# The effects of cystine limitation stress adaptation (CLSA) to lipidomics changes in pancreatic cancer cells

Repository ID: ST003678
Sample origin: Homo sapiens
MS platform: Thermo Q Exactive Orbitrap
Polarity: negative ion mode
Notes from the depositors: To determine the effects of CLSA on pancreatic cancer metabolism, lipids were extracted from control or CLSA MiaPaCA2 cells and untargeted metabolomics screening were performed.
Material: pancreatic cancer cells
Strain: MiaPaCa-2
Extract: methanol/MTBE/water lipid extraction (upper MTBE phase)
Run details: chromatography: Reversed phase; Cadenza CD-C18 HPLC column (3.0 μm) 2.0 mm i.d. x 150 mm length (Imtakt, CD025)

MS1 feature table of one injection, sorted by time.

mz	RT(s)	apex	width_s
285.0983	1606	6.3e4	20
399.0268	1606	6.0e4	66
241.0723	1606	5.7e4	62
316.9483	1610	4.3e5	23
384.9360	1610	1.9e5	17
452.9235	1610	1.2e5	13
447.2243	1610	1.1e5	45
391.0017	1610	8.5e4	245
264.9345	1610	8.3e4	23
537.2553	1610	8.1e4	37
189.0412	1610	8.0e4	55
501.0362	1610	7.0e4	265
1016.8085	1610	6.4e4	20
277.1294	1610	6.2e4	20
447.0278	1610	5.8e4	140
213.0160	1610	5.7e4	34
1343.9021	1613	5.3e5	10
698.6270	1613	3.1e5	17
776.6444	1613	3.1e5	17
259.9362	1613	2.2e5	62
144.9244	1613	1.2e5	16
383.0153	1613	7.3e4	61
299.9196	1613	7.1e4	25
725.6454	1616	5.9e5	13
706.6762	1616	2.3e5	16
840.6914	1616	1.5e5	15
444.9733	1616	1.2e5	193
964.7831	1616	1.0e5	10
163.0411	1616	9.6e4	27
287.0327	1616	7.4e4	39
433.2087	1616	7.0e4	51
329.1246	1616	6.9e4	37
289.0117	1616	6.7e4	34
245.0669	1616	6.3e4	31
505.0111	1616	6.3e4	68
609.5610	1616	6.2e4	27
415.0214	1616	5.5e4	63
1395.9307	1620	6.9e5	9
311.9750	1620	8.3e4	280
349.0132	1620	6.8e4	55
